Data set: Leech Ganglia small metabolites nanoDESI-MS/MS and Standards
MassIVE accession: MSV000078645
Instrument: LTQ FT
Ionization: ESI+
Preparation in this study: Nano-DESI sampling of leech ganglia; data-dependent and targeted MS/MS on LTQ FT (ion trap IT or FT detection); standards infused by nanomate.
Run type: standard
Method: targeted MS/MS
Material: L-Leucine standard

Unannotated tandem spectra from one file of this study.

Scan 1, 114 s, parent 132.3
52.9	22
54.8	18
55.9	22
57.0	24
59.0	24
61.8	17
62.7	22
64.6	20
65.7	25
70.6	19
77.5	17
78.7	19
84.9	18
86.1	100

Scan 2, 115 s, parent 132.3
51.5	30
52.6	19
53.6	18
54.7	22
55.7	22
56.7	20
57.8	23
59.6	18
62.6	18
65.7	18
67.5	19
68.7	19
75.4	17
86.1	100

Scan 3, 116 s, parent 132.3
52.4	19
53.4	22
55.5	22
56.5	22
57.4	21
60.3	30
62.4	20
63.4	23
64.4	22
66.5	22
67.6	24
72.6	19
75.6	18
86.1	100

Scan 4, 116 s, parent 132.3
53.5	16
55.5	25
56.6	16
57.4	17
58.4	19
59.5	18
61.2	15
64.1	19
66.9	16
67.9	17
69.0	19
70.9	16
80.5	16
86.1	100

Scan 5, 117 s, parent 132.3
54.5	25
55.5	23
56.6	21
57.6	22
59.5	18
64.4	20
65.3	19
67.4	23
68.6	19
69.6	21
72.6	22
73.8	23
79.5	21
86.1	100

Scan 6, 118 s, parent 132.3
55.3	15
56.4	20
57.5	17
58.4	16
60.4	22
63.4	16
65.2	16
66.3	23
67.3	22
68.3	19
75.3	17
76.3	17
86.1	100
93.0	17

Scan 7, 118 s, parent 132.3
55.7	21
56.6	20
59.4	22
60.5	22
63.4	18
64.5	20
65.6	22
66.6	25
67.7	20
68.7	23
71.7	19
72.6	19
74.5	19
86.1	100

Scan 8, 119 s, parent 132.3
50.7	19
53.8	20
54.8	19
55.8	16
56.9	22
58.0	16
59.2	21
60.3	23
62.4	21
63.4	17
67.0	17
68.9	16
77.5	15
86.1	100

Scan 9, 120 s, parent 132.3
54.3	15
55.5	18
56.5	19
57.5	17
60.5	14
62.4	19
66.5	15
67.6	17
70.4	17
73.4	16
74.4	18
84.9	14
86.1	100
93.3	15

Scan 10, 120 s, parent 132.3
55.5	22
56.6	22
61.2	23
63.1	22
64.1	23
65.1	22
66.2	24
67.3	22
69.2	24
73.1	23
75.1	24
77.2	21
86.1	100
87.1	23

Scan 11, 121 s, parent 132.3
51.7	20
53.5	22
55.5	25
57.4	24
58.3	20
59.4	29
61.4	22
62.5	21
63.7	26
65.6	23
67.7	25
68.7	22
73.0	22
86.1	100

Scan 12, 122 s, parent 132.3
53.3	15
54.2	20
56.1	16
59.0	19
60.1	22
61.1	16
62.2	18
63.1	17
64.1	17
65.2	17
67.2	17
68.2	17
70.1	16
86.1	100

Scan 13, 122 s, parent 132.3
50.5	18
51.5	18
56.1	23
56.9	18
57.9	20
60.8	18
61.8	19
64.7	20
66.8	22
68.0	19
73.6	18
75.8	18
76.8	17
86.1	100

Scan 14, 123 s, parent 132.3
51.6	22
53.5	19
55.5	32
56.6	22
57.5	24
58.5	19
59.4	21
61.5	20
62.5	21
63.4	23
64.3	21
71.6	21
75.7	20
86.1	100

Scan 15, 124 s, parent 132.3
51.4	22
52.3	19
54.2	21
56.2	24
57.3	17
58.3	18
62.4	18
63.4	20
64.5	19
65.3	16
67.5	19
68.5	20
86.1	100
98.0	16

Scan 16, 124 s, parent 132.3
52.5	18
54.5	22
55.5	25
56.6	24
57.6	20
58.7	21
59.7	19
60.8	25
61.9	26
62.8	22
63.7	19
67.4	18
70.2	23
86.1	100

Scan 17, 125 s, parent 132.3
51.5	20
53.6	25
55.6	18
57.7	21
59.5	21
60.5	26
61.6	21
62.5	24
66.1	20
67.2	22
68.9	21
70.9	19
75.8	20
86.1	100

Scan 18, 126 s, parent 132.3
53.7	18
55.7	19
56.7	25
61.6	20
63.4	19
65.6	17
66.7	23
67.7	19
69.7	17
70.8	15
75.3	15
78.3	15
79.6	16
86.1	100

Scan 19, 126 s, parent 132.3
52.5	28
53.6	20
56.6	22
57.6	21
58.5	20
60.5	24
63.2	20
67.7	24
71.0	24
73.0	20
75.7	19
76.6	21
81.0	21
86.1	100

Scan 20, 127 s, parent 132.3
55.7	19
57.0	25
59.1	20
61.1	18
63.2	21
64.2	20
65.1	22
66.0	25
67.2	27
68.3	23
69.3	22
70.3	18
83.2	22
86.1	100

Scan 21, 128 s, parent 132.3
50.7	15
53.8	15
55.7	16
56.7	16
57.7	16
58.7	18
60.8	18
61.9	15
63.8	17
69.5	19
70.6	16
71.8	17
86.0	100
87.1	16

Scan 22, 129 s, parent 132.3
51.7	32
52.7	23
53.7	21
57.4	28
58.5	21
59.6	25
60.7	20
62.6	22
65.3	24
67.3	31
69.3	24
72.7	29
86.1	100
90.2	21

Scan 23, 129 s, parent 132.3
53.7	18
54.8	22
55.7	30
56.7	16
58.7	18
60.7	20
64.3	20
65.3	23
67.3	22
71.4	21
73.4	16
75.4	18
86.1	100
89.3	17

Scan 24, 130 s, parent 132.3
51.6	28
52.6	25
53.6	23
54.5	20
55.7	27
56.7	22
57.6	25
58.7	23
60.8	25
64.9	28
69.7	20
73.0	25
75.2	21
86.1	100

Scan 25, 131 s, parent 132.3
50.5	18
51.5	16
52.4	17
53.5	19
54.6	22
56.2	17
57.1	19
57.9	15
59.1	19
63.0	25
71.0	20
73.2	17
76.6	16
86.1	100

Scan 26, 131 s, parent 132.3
51.6	18
52.5	18
54.6	17
55.7	20
57.5	18
58.5	19
59.5	20
62.5	19
68.1	18
70.2	20
73.0	18
82.6	17
83.7	17
86.1	100

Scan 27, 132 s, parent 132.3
51.4	18
52.6	20
53.5	18
55.6	22
56.6	19
59.2	22
62.2	22
64.2	17
65.2	18
70.0	18
71.2	17
82.2	18
83.4	21
86.1	100

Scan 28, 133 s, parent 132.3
50.6	23
53.4	21
54.3	25
56.1	24
57.3	25
59.5	27
61.3	20
63.4	24
67.5	20
70.3	21
71.4	22
72.5	25
75.3	20
86.1	100

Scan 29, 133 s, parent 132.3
52.3	19
53.2	20
54.3	20
55.2	18
56.3	28
57.3	24
60.0	21
62.2	20
63.3	23
67.2	28
70.2	19
75.3	19
79.1	20
86.1	100

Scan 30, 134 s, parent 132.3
54.3	17
55.4	18
56.2	17
57.2	21
59.2	18
61.8	16
62.7	20
65.7	16
68.7	18
77.7	15
80.7	19
81.6	19
82.7	18
86.1	100

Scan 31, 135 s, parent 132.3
52.5	17
53.7	16
54.7	22
55.7	20
57.6	23
58.7	19
59.7	18
60.6	19
61.5	17
62.7	23
68.9	16
74.7	22
83.4	16
86.1	100

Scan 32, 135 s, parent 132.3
53.7	18
54.8	22
57.0	22
57.9	17
58.9	23
60.0	19
61.0	21
65.0	17
67.0	19
67.9	18
69.8	17
72.5	17
75.3	21
86.1	100

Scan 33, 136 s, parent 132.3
53.5	21
56.2	24
57.1	26
58.1	27
59.0	21
61.2	27
62.3	27
63.6	22
64.5	21
65.5	25
66.6	24
67.5	25
80.5	23
86.1	100

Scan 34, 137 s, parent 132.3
51.7	21
55.5	24
57.5	25
59.4	24
60.6	29
61.6	26
62.7	22
64.8	20
65.7	21
66.7	21
67.7	29
74.6	20
75.7	20
86.1	100

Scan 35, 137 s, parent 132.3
54.5	22
55.6	23
56.6	23
57.6	20
60.5	22
61.5	27
62.6	27
63.8	27
65.7	20
66.8	26
68.8	21
71.5	19
74.4	20
86.1	100

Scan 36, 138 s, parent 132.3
52.5	20
53.5	23
54.5	30
55.5	32
56.5	25
60.5	27
63.7	19
65.9	22
66.9	24
68.9	28
77.7	21
83.7	20
84.7	20
86.0	100

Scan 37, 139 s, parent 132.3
50.6	25
51.6	20
52.5	19
55.4	21
56.5	22
58.4	21
64.1	28
65.2	22
67.4	21
68.4	22
69.6	21
71.6	21
73.6	20
86.1	100

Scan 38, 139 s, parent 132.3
53.6	21
55.5	20
56.5	22
57.6	16
58.9	27
59.8	24
61.0	17
62.2	23
63.1	17
67.3	21
69.3	17
75.0	19
77.1	16
86.1	100

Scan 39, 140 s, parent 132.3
50.4	20
54.2	23
57.2	21
58.2	19
60.1	21
61.0	19
62.0	17
64.9	24
66.8	21
67.8	21
72.8	17
75.0	19
86.1	100
105.6	17

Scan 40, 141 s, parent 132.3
51.4	21
53.6	18
55.6	21
56.5	18
57.5	17
60.6	20
61.7	23
62.7	17
65.4	17
67.4	17
69.4	17
76.1	18
82.9	18
86.1	100

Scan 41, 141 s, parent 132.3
51.5	19
55.6	22
59.1	18
60.9	16
62.8	22
63.7	18
64.6	17
65.8	17
66.7	17
68.5	19
72.4	19
73.4	18
74.4	16
86.1	100

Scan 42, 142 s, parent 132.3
54.3	18
56.2	19
57.2	22
59.2	19
60.1	19
61.3	17
62.3	21
63.5	20
64.4	18
65.5	20
66.3	18
67.3	20
69.0	18
86.1	100

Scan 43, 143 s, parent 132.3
51.8	19
55.5	17
56.5	15
57.8	22
58.7	16
60.6	17
61.6	20
63.6	15
65.6	16
67.6	20
71.2	18
75.1	18
81.1	16
86.1	100

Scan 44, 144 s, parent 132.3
50.5	20
51.3	19
52.3	26
54.2	21
56.1	23
57.1	31
62.5	18
63.5	19
65.6	19
72.5	22
74.7	19
77.8	20
81.0	18
86.1	100

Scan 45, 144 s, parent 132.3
50.6	19
52.5	21
53.5	18
54.5	20
55.6	24
58.4	18
59.2	17
61.1	28
62.0	21
63.9	17
65.9	17
66.8	17
71.6	17
86.1	100

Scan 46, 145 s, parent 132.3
52.4	18
55.2	19
56.2	21
58.4	17
59.6	25
61.4	19
62.4	20
63.4	18
64.5	20
66.6	22
70.1	17
73.0	17
78.8	17
86.1	100

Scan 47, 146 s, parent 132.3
51.4	19
52.3	19
55.2	18
57.1	21
58.0	24
58.9	18
59.8	20
60.8	19
65.4	19
68.3	18
69.3	20
75.9	18
84.8	18
86.1	100

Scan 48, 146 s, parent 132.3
54.3	17
56.0	16
57.8	20
60.7	22
61.7	19
62.7	25
63.6	19
67.4	23
69.4	18
72.3	20
74.4	17
75.5	17
82.1	18
86.1	100

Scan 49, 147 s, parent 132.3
52.5	21
53.5	19
54.6	20
55.7	26
57.7	20
58.6	24
59.6	21
61.6	20
63.4	22
64.4	22
66.4	19
68.2	19
83.6	19
86.1	100

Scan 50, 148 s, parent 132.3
50.5	21
51.6	30
52.5	22
53.4	29
54.4	26
55.6	26
56.7	22
58.8	23
59.8	22
61.7	20
62.7	26
66.7	20
71.6	26
86.1	100

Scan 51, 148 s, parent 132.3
50.4	18
54.3	16
57.3	17
58.2	15
59.3	19
62.5	19
63.5	17
67.7	16
69.8	16
72.6	15
73.7	21
78.6	17
80.0	17
86.1	100

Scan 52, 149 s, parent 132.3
54.0	26
56.1	28
57.0	21
59.6	24
60.7	21
61.6	24
62.5	21
64.4	22
66.5	26
68.5	23
71.5	21
75.4	24
76.3	21
86.1	100

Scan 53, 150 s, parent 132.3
54.8	22
56.9	21
57.8	22
58.7	20
59.7	21
60.6	22
61.6	32
62.7	23
63.9	26
65.7	21
69.9	21
72.9	29
74.8	20
86.1	100

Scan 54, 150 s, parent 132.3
53.4	17
56.7	18
58.7	17
60.6	16
61.7	18
65.5	16
66.4	18
67.5	18
78.6	18
79.7	16
81.6	18
86.1	100
87.0	16
88.0	19

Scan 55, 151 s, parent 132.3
51.2	22
53.4	19
54.5	21
55.6	20
56.6	21
57.8	19
59.6	19
61.6	23
64.3	21
66.6	19
67.9	20
68.9	23
74.6	20
86.1	100

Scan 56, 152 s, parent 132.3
52.5	21
56.2	19
57.2	24
58.1	20
60.1	18
61.0	21
62.0	27
63.1	26
64.1	25
65.9	18
66.9	25
68.0	26
82.6	20
86.1	100
